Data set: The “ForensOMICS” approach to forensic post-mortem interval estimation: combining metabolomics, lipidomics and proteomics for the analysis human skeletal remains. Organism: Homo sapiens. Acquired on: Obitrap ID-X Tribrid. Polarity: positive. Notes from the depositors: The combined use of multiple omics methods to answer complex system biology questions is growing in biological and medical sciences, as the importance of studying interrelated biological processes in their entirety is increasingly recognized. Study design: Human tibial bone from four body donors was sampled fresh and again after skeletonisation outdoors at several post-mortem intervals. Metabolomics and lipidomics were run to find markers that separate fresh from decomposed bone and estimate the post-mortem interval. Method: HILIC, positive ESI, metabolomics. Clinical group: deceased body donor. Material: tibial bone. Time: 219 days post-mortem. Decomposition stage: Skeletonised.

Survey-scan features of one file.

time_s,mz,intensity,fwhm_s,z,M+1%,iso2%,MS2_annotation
265,563.0675,2.5e5,74,-,-,-,
269,112.0866,2.7e5,29,-,-,-,
276,126.0547,4.9e5,14,-,-,-,C6H8NO2+
294,184.0634,6.0e5,33,-,-,-,C5H14NO4S+
300,151.1439,3.2e5,6,-,-,-,C6H19N2O2+
304,160.1329,1.3e6,9,1,9,-,C8H18NO2+
310,104.1067,8.0e5,8,-,-,-,C5H14NO+
312,268.1035,4.8e5,28,1,10,-,
321,104.1067,1.5e6,11,1,6,-,
325,104.1067,1.3e6,9,-,-,-,
342,130.0971,7.3e5,7,-,-,-,
343,126.0546,4.6e5,20,1,8,-,C6H8NO2+
344,130.0971,8.5e5,2,-,-,-,
349,130.0972,1.2e6,5,-,-,-,C5H12N3O+
359,112.0866,3.5e5,11,-,-,-,
361,130.0972,2.4e6,15,-,-,-,C5H12N3O+
361,130.1587,1.6e6,108,-,-,-,
361,151.0863,5.9e5,21,-,-,-,C8H11N2O+
361,645.9663,4.4e5,209,-,-,-,
365,126.0546,4.3e5,30,-,-,-,C6H8NO2+
366,130.0972,2.3e6,6,-,-,-,C5H12N3O+
366,112.0866,4.1e5,9,1,8,-,
366,151.0863,4.0e5,5,-,-,-,C8H11N2O+
373,130.0971,1.9e6,4,-,-,-,C5H12N3O+
373,659.4803,1.2e6,9,2,62,-,
373,615.4540,1.1e6,15,1,30,-,
373,681.4931,1.0e6,97,-,-,-,
373,703.5063,9.7e5,195,2,98,-,
373,593.4411,9.1e5,186,-,-,-,
373,747.5326,8.8e5,9,2,77,-,
373,725.5195,8.6e5,212,2,86,-,
373,432.2799,6.9e5,37,-,-,-,
373,476.3060,6.7e5,9,1,26,-,
373,145.0968,6.6e5,34,1,8,-,
373,601.4385,6.4e5,56,-,-,-,
373,645.4646,6.2e5,183,-,-,-,
373,769.5454,6.1e5,97,2,87,-,
373,388.2541,6.1e5,36,1,21,-,
373,667.4778,6.1e5,14,2,74,-,
373,689.4906,5.8e5,113,2,62,-,
373,623.4514,5.7e5,212,2,72,-,
373,791.5584,5.5e5,15,2,83,-,
373,711.5037,5.5e5,50,2,67,-,
373,571.9295,5.3e5,28,2,40,-,
373,520.3319,4.7e5,48,1,33,-,
373,344.2276,3.9e5,15,-,-,-,
373,527.9036,3.9e5,8,-,-,-,
373,755.5299,3.9e5,9,1,38,-,
373,733.5169,3.9e5,15,2,98,-,
373,535.3993,3.8e5,188,-,-,-,
373,638.4704,3.6e5,8,-,-,-,
373,557.9138,3.6e5,9,-,-,-,
373,813.5716,3.5e5,9,2,93,-,
373,621.3917,3.2e5,32,-,-,-,
373,835.5847,3.0e5,6,2,85,-,
373,709.9459,3.0e5,31,1,12,-,
373,608.3843,2.7e5,9,1,34,-,
389,665.4181,4.3e5,35,2,71,-,
389,775.4831,2.9e5,23,1,36,-,
389,797.4960,2.6e5,21,-,-,-,
389,130.1587,1.9e6,57,-,-,-,
389,146.1171,1.9e6,7,1,6,-,C7H16NO2+
389,687.4309,4.1e5,23,-,-,-,
389,731.4573,4.0e5,18,2,78,-,
389,564.3578,4.0e5,26,1,27,-,
389,643.4049,3.8e5,32,2,81,-,
389,709.4441,3.4e5,26,1,47,-,
389,682.4964,3.4e5,109,-,-,-,
389,567.3605,3.1e5,21,-,-,-,
389,599.3787,3.1e5,19,2,64,-,
389,523.0001,3.1e5,39,3,74,-,
389,508.3248,3.0e5,36,-,-,-,
389,581.7014,3.0e5,10,3,80,-,
389,753.4700,3.0e5,22,2,106,-,
389,577.3656,2.9e5,12,2,49,-,
389,756.0314,2.8e5,19,-,-,-,
389,493.9840,2.8e5,6,3,73,-,
389,552.6853,2.7e5,35,3,50,-,
391,537.6755,3.9e5,38,3,77,-,
391,493.6497,2.6e5,42,-,-,-,
394,173.4599,3.6e5,2,-,-,-,
394,145.0968,5.0e5,46,-,-,-,
394,552.3509,3.4e5,36,-,-,-,
394,687.9327,3.2e5,31,-,-,-,
394,567.0260,3.2e5,27,-,-,-,
394,508.6591,2.8e5,15,3,62,-,
399,151.0862,4.6e5,15,-,-,-,C8H11N2O+
399,137.0706,2.9e5,14,-,-,-,C7H9N2O+
415,126.0546,3.0e5,56,-,-,-,C6H8NO2+
427,512.8215,2.8e5,18,-,-,-,
427,494.8111,2.5e6,20,1,16,-,
427,492.8158,4.6e5,19,-,-,-,
428,453.7847,7.6e5,13,-,-,-,
428,489.8059,2.8e5,16,-,-,-,
428,410.7876,2.6e5,13,-,-,-,
431,471.7951,1.2e6,18,-,-,-,
431,570.7115,6.1e5,12,1,16,4,
431,184.9851,4.2e5,19,-,-,-,
434,470.8111,5.7e5,13,-,-,-,
434,118.0859,3.5e5,37,-,-,-,
438,116.0815,4.4e5,15,-,-,-,C4H10N3O+
441,145.0968,3.2e5,59,-,-,-,C6H13N2O2+
442,129.1018,4.0e5,12,-,-,-,C6H13N2O+
442,146.0920,4.0e5,9,1,7,-,C5H12N3O2+
443,303.8831,6.8e5,19,-,-,-,
443,521.7717,3.8e5,55,-,-,-,
447,130.1586,6.9e5,8,-,-,-,
447,427.8138,3.1e5,3,-,-,-,
447,410.7876,3.0e5,3,-,-,-,
455,130.1587,6.6e5,11,-,-,-,
461,550.2501,3.5e5,6,1,29,5,C25H36N5O9+
471,130.1587,6.4e5,16,-,-,-,
471,212.1390,3.8e5,8,1,12,-,C10H18N3O2+
471,118.0859,3.3e5,23,-,-,-,
476,118.0859,3.8e5,4,-,-,-,
479,118.0859,4.0e5,9,-,-,-,
480,130.1587,4.9e5,5,-,-,-,
483,122.9242,3.4e5,9,-,-,-,
483,274.8727,3.3e5,9,-,-,-,
483,290.8466,5.1e5,7,1,4,30,
483,206.8854,3.7e5,7,-,-,-,
485,145.1080,8.8e5,9,1,6,-,
488,118.0859,3.7e5,3,-,-,-,
492,144.1015,8.0e5,2,-,-,-,
494,132.1016,1.3e6,4,1,7,-,C6H14NO2+
495,144.1015,4.4e6,6,1,8,1,
498,118.0920,5.7e5,5,-,-,-,
499,118.0908,6.8e5,6,-,-,-,
499,120.0900,3.0e5,4,-,-,-,
499,118.1019,2.9e5,5,-,-,-,
499,176.1389,3.0e5,8,-,-,-,
500,118.0859,9.7e7,6,1,0,-,
500,119.0892,5.1e6,6,-,-,-,
500,235.1647,1.2e6,5,1,12,-,
500,140.0678,1.1e6,5,1,6,-,
500,257.1467,1.1e6,2,1,10,-,
500,117.7248,3.2e5,3,-,-,-,
500,118.4483,3.2e5,3,-,-,-,
509,316.1609,2.7e5,6,-,-,-,
509,272.1599,2.6e5,4,1,10,-,
509,385.1718,5.7e5,3,1,16,-,
509,328.1497,3.3e5,3,1,12,-,C14H22N3O6+
509,241.1541,2.6e5,4,1,11,-,C12H21N2O3+
510,162.1121,3.9e6,6,1,8,1,C7H16NO3+
510,157.0968,1.2e6,4,1,7,-,C7H13N2O2+
510,187.1073,3.9e5,3,-,-,-,C8H15N2O3+
510,338.1428,3.9e5,5,1,12,-,C12H21N5NaO5+
510,314.1340,3.2e5,4,1,17,-,C13H20N3O6+
510,132.1016,5.1e5,3,1,8,-,
511,129.1019,3.1e5,3,-,-,-,C6H13N2O+
511,130.1587,6.3e5,34,-,-,-,
511,133.1332,4.7e5,3,1,8,-,C6H17N2O+
511,388.2543,3.0e5,32,1,15,-,
511,432.2800,3.0e5,28,1,25,-,
511,476.3061,2.8e5,28,1,21,-,
511,145.0968,2.8e5,220,-,-,-,C6H13N2O2+
516,681.4934,5.1e5,22,2,75,-,
516,659.4803,5.1e5,9,2,71,-,
516,549.4152,3.1e5,12,1,24,-,
516,769.5459,2.8e5,33,2,108,-,
517,143.0812,2.6e7,8,1,0,-,C6H11N2O2+
517,144.0844,1.8e6,8,1,2,-,
519,117.1383,4.5e5,3,-,-,-,
520,130.1587,5.1e5,5,-,-,-,
520,165.0631,4.9e5,9,1,6,-,
523,130.1587,4.1e5,7,-,-,-,
528,276.1007,5.6e5,11,-,-,-,C10H18N3O4S+
531,130.1587,3.4e5,3,-,-,-,
533,130.1587,3.7e5,4,-,-,-,
535,430.9134,1.5e6,16,1,8,3,
535,362.9261,9.8e5,16,-,-,-,
535,634.8750,7.4e5,15,1,12,4,
535,770.8496,6.6e5,14,1,14,5,
536,226.9511,2.9e6,17,-,-,-,
536,566.8876,1.1e6,15,1,9,3,
536,498.9008,1.1e6,15,-,-,-,
536,702.8623,7.6e5,15,1,12,5,
536,158.9638,6.7e5,17,-,-,-,
536,838.8363,6.1e5,14,1,13,5,
536,906.8237,4.8e5,14,1,14,5,
536,974.8114,3.6e5,13,1,21,7,
540,118.0860,5.1e5,5,-,-,-,
544,118.0859,6.2e5,24,-,-,-,
544,130.1588,3.7e5,7,-,-,-,
548,162.1122,7.4e5,10,1,8,-,C7H16NO3+
560,130.1587,4.1e5,10,-,-,-,
569,130.1587,4.2e5,9,-,-,-,
571,261.1439,1.4e6,7,-,-,-,gamma-Glutamylleucine; C11H20N2O5 [M+H]+
571,189.1229,9.0e5,7,1,7,-,C8H17N2O3+
572,143.0812,5.4e7,5,1,0,-,C6H11N2O2+
572,236.1487,6.1e6,7,1,11,1,C10H22NO5+
572,144.0844,3.4e6,5,1,2,-,
572,258.1306,1.5e6,5,1,10,-,
572,165.0631,1.2e6,4,1,6,-,
572,205.1178,1.1e6,6,1,9,-,C8H17N2O4+
572,227.0998,3.2e5,5,-,-,-,
572,211.1049,2.8e5,6,1,15,-,C8H16N2NaO3+
575,226.9510,8.1e5,31,-,-,-,
575,430.9134,2.7e5,19,-,-,-,
575,130.1587,3.6e5,5,-,-,-,
578,173.0917,2.6e5,7,1,8,-,C7H13N2O3+
579,118.0859,4.8e5,5,-,-,-,
579,130.1587,4.1e5,9,-,-,-,
582,230.0952,8.5e5,7,1,10,5,
586,260.1600,3.6e5,5,1,11,-,C11H22N3O4+
587,130.1587,3.8e5,8,-,-,-,
589,118.0859,3.5e5,9,-,-,-,
589,244.1287,3.3e5,8,1,11,-,C10H18N3O4+
592,285.1552,1.1e6,8,1,12,2,C12H21N4O4+
592,126.0547,3.5e5,11,-,-,-,
595,247.1284,6.5e5,5,1,10,-,
595,130.1588,3.8e5,9,-,-,-,
599,189.1230,6.7e5,7,1,8,-,
599,118.0859,3.2e5,2,-,-,-,
601,118.0860,3.3e5,5,-,-,-,
601,279.1006,2.7e5,5,1,15,-,
607,130.1587,4.9e5,7,-,-,-,
607,118.0859,4.2e5,8,-,-,-,
609,181.0579,4.7e6,6,1,7,1,
609,203.0399,4.4e5,8,1,9,-,
609,159.0761,3.1e7,6,1,6,1,5-hydroxyectoine; C6H10N2O3 [M+H]+
609,339.1271,2.6e5,4,-,-,-,
613,126.0547,3.3e5,16,-,-,-,
613,175.1074,6.5e5,6,1,7,-,
613,301.1500,5.4e5,6,1,14,-,C12H21N4O5+
613,130.1587,3.8e5,9,-,-,-,
613,173.0917,3.4e5,5,1,7,-,C7H13N2O3+
615,271.1396,1.3e6,7,1,11,-,C11H19N4O4+
619,126.0547,2.7e5,2,-,-,-,
624,130.1588,3.9e5,13,-,-,-,
625,118.0860,3.7e5,19,-,-,-,
631,126.0547,3.4e5,4,-,-,-,
633,148.0602,3.9e5,5,1,6,-,glutamic acid; C5H9NO4 [M+H]+
633,126.0549,3.7e5,2,-,-,-,
633,130.1588,3.5e5,4,-,-,-,
637,130.1587,3.9e5,12,-,-,-,
637,286.1393,2.8e5,7,1,16,-,
639,258.1097,7.7e5,6,1,10,-,C8H21NO6P+
640,287.1345,1.3e6,5,1,11,2,C11H19N4O5+
641,130.0496,7.5e5,7,1,5,-,
641,147.0761,4.2e5,7,1,7,-,C5H11N2O3+
641,191.0400,2.9e5,8,1,5,-,
642,220.1052,7.0e5,5,1,9,-,
643,198.1233,2.7e6,6,1,10,-,C9H16N3O2+
643,154.1336,4.6e5,6,1,10,-,C8H16N3+
647,118.0859,3.1e5,9,-,-,-,
656,126.0547,4.2e5,9,-,-,-,
657,159.0762,3.6e5,6,1,8,-,C6H11N2O3+
657,198.0846,2.6e5,5,1,8,-,
662,130.1588,3.0e5,12,-,-,-,
665,118.0860,2.8e5,7,-,-,-,
668,126.0547,3.9e5,14,-,-,-,
668,433.0926,2.6e5,9,1,16,-,
671,365.1056,1.3e6,6,1,13,3,
671,360.1499,1.1e6,5,1,15,-,
671,702.2652,3.7e5,5,1,24,7,
671,130.1588,3.4e5,5,-,-,-,
671,707.2206,4.6e5,6,1,29,8,
675,130.1588,3.5e5,5,-,-,-,
675,118.0860,3.2e5,6,-,-,-,
680,130.1587,3.5e5,6,-,-,-,
680,118.0859,2.7e5,5,-,-,-,
681,125.9860,3.1e5,17,-,-,-,
685,126.0547,4.3e5,12,-,-,-,
690,130.1587,3.3e5,8,-,-,-,
691,118.0859,2.8e5,8,-,-,-,
691,126.0547,4.7e5,9,-,-,-,
692,130.1588,2.8e5,10,-,-,-,
699,125.9860,3.1e5,12,1,5,-,
699,126.0547,4.5e5,4,-,-,-,
709,126.0547,5.5e5,12,-,-,-,
709,130.1588,2.6e5,9,-,-,-,
719,126.0547,5.7e5,14,-,-,-,
720,125.9860,4.2e5,12,-,-,-,
728,125.9860,3.7e5,4,-,-,-,
732,125.9860,3.9e5,6,-,-,-,
733,126.0547,5.0e5,2,-,-,-,
736,126.0547,5.2e5,4,-,-,-,
739,125.9860,3.9e5,6,-,-,-,
747,125.9860,4.2e5,7,-,-,-,
753,126.0547,6.2e5,18,-,-,-,
755,125.9860,3.6e5,8,1,6,-,
757,126.0547,5.8e5,4,-,-,-,
765,126.0547,6.3e5,11,-,-,-,
767,125.9860,4.1e5,15,-,-,-,
771,128.0189,3.4e6,2,-,-,-,
772,123.0400,4.0e5,2,1,16,-,
773,202.9968,4.2e5,9,1,11,15,
773,338.9703,3.0e5,5,-,-,-,
773,314.9528,2.9e5,5,-,-,-,
774,151.0350,8.7e6,6,1,3,15,
774,110.0084,6.7e6,4,1,4,14,
774,128.0190,4.5e6,5,1,3,15,
774,241.9991,2.9e6,5,1,24,25,
774,223.9886,1.9e6,5,1,23,24,
774,265.0151,1.6e6,5,1,27,28,
774,152.0357,9.9e5,6,1,7,-,
774,111.0092,8.6e5,5,1,6,4,
774,337.9688,7.9e5,5,-,-,-,
774,169.0455,6.5e5,5,1,11,16,
774,129.0198,5.6e5,7,1,9,4,
774,123.0400,4.9e5,5,1,6,16,
774,146.0295,3.4e5,7,-,-,-,
774,355.9796,2.9e5,5,-,-,-,
774,411.9241,2.6e5,5,-,-,-,
774,410.9230,3.9e5,5,-,-,-,
774,339.9669,3.3e5,5,1,30,21,
774,114.0033,3.1e5,5,1,15,16,
774,155.0298,3.7e5,6,1,12,15,
778,128.0194,1.5e6,2,-,-,-,
781,128.0190,8.5e5,4,-,-,-,
785,125.9860,4.9e5,12,-,-,-,
789,126.0547,7.7e5,26,-,-,-,
794,125.9860,4.7e5,6,-,-,-,
796,125.9860,5.1e5,5,-,-,-,
803,125.9860,6.3e5,4,-,-,-,
807,126.0547,8.1e5,20,-,-,-,
813,126.9892,3.0e5,2,-,-,-,
814,494.8110,3.5e5,4,-,-,-,
815,143.9965,2.3e6,13,1,3,1,
815,184.9852,4.4e5,4,-,-,-,
815,273.9542,4.3e5,8,1,7,-,
815,139.9876,2.8e5,4,-,-,-,
815,125.9860,1.7e7,10,1,3,-,
815,604.7903,8.6e5,7,1,13,11,
815,129.9788,3.6e5,10,-,-,-,
815,218.9100,2.8e5,7,-,-,-,
816,214.9172,6.4e6,7,1,4,2,
816,255.9437,4.5e6,8,1,5,2,
816,167.0125,3.2e6,10,1,6,1,
816,344.8752,2.6e6,7,-,-,-,
816,232.9277,2.5e6,9,1,4,2,
816,474.8328,1.9e6,8,1,8,-,
816,362.8858,1.2e6,8,1,6,2,
816,385.9022,9.9e5,7,1,8,2,
816,282.9045,5.3e5,40,1,6,-,
816,734.7480,3.9e5,7,1,17,20,
816,112.9781,2.7e5,6,-,-,-,
816,144.9917,2.6e5,9,-,-,-,
817,126.0546,6.6e5,3,-,-,-,
819,125.9889,4.6e5,2,-,-,-,
819,412.8628,2.7e5,26,-,-,-,
821,184.9852,4.7e5,5,-,-,-,
835,126.0547,9.0e5,22,-,-,-,
837,125.9864,2.8e6,3,-,-,-,
848,125.9863,2.2e6,4,-,-,-,
848,126.0547,1.2e6,17,-,-,-,
857,125.9862,1.9e6,2,-,-,-,
896,141.9583,3.4e5,2,-,-,-,
